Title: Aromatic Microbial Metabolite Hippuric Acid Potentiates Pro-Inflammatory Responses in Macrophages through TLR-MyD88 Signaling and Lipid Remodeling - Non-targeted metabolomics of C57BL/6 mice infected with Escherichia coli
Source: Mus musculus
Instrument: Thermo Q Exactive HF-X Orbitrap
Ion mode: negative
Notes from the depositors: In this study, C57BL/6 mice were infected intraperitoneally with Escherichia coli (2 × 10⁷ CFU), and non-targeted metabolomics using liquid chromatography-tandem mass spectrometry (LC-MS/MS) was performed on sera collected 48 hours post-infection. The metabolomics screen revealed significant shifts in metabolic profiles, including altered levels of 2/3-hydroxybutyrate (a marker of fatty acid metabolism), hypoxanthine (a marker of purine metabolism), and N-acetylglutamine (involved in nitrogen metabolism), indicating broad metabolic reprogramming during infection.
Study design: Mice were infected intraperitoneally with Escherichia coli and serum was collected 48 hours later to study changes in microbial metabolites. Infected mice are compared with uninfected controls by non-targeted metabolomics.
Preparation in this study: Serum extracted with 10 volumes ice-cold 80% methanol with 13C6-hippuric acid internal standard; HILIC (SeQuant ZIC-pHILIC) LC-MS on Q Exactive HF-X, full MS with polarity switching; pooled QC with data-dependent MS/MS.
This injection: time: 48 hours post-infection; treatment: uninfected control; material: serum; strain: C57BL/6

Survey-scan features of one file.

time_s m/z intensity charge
611 91.0221 2.5e6 -
611 578.9781 1.5e6 1
612 481.0008 4.6e6 1
612 174.9566 3.9e6 -
612 238.9771 9.6e5 -
612 133.4620 2.8e5 -
612 237.9808 2.4e5 -
613 368.0593 4.4e5 1
613 304.0610 2.5e5 -
614 89.0244 3.1e6 1
614 275.0218 2.6e6 1
614 230.9916 2.1e6 1
614 239.9967 1.0e6 2
614 274.0255 9.6e5 -
614 71.0138 8.0e5 -
614 423.9794 6.6e5 -
614 523.0582 4.9e5 -
614 484.9927 4.6e5 -
614 72.9931 3.1e5 -
614 425.9749 2.7e5 -
615 138.0196 3.5e6 1
615 93.0347 3.5e6 -
615 308.9921 4.0e5 -
615 96.9773 3.9e5 -
615 412.8704 2.9e5 -
615 132.5687 2.8e5 -
617 133.0198 3.0e5 -
619 135.0297 2.6e6 1
619 143.1077 2.0e6 -
619 207.0146 1.1e6 -
619 274.1410 4.9e5 -
619 316.9544 2.7e5 -
620 328.9739 4.7e5 -
621 439.0191 4.8e5 1
621 308.0577 4.1e5 -
622 121.0295 1.6e6 -
622 75.0087 6.6e5 -
622 151.0400 3.5e5 -
622 356.9996 3.1e5 -
623 207.0147 1.8e6 1
623 259.0225 1.3e6 -
623 289.0332 7.3e5 -
624 84.0091 3.3e6 -
624 101.0608 1.4e6 -
624 87.0452 1.1e6 -
624 394.8466 5.1e5 -
624 356.8619 3.9e5 -
624 351.0571 3.1e5 -
624 194.9007 2.4e5 -
625 254.9135 4.1e6 -
625 216.9285 1.3e6 -
626 152.9863 6.2e5 -
628 118.9515 2.5e5 -
629 116.9285 1.9e6 -
629 274.8725 1.5e6 -
629 156.9461 1.3e6 -
629 296.8696 3.6e5 -
629 352.8498 3.3e5 -
629 354.8388 2.4e5 -
630 174.9471 3.0e6 -
632 289.1155 3.2e5 1
632 241.0120 2.4e5 -
633 314.8804 1.7e6 -
634 258.9919 2.1e6 1
634 374.8471 3.5e5 1
636 138.0196 3.0e6 -
637 121.0295 1.5e6 -
637 175.0361 3.7e5 -
637 371.0986 2.8e5 1
638 176.9361 1.2e6 -
638 89.0245 1.0e6 -
638 188.0202 2.5e5 -
639 174.9472 4.1e6 -
639 234.9139 1.3e6 -
639 170.9970 4.9e5 -
640 116.9286 2.3e6 -
640 252.9245 1.9e6 -
640 156.9461 1.3e6 -
640 312.8913 7.9e5 -
640 348.9124 2.8e5 -
641 219.1756 3.3e6 -
641 138.0197 3.1e6 -
641 191.0199 1.4e6 -
641 330.9019 6.4e5 -
642 91.0221 2.6e6 -
642 209.0304 1.8e6 -
642 416.9665 2.7e5 -
644 259.0226 4.4e6 1
644 356.9997 5.4e5 -
644 275.0887 3.3e5 -
645 337.0001 3.3e5 -
646 138.0197 3.1e6 -
646 165.0405 1.1e6 1
647 116.9285 2.6e6 -
647 121.0294 1.6e6 -
647 156.9461 1.5e6 -
647 89.0245 9.9e5 -
647 262.9631 3.2e5 -
647 365.0186 2.4e5 -
648 209.0304 2.0e6 1
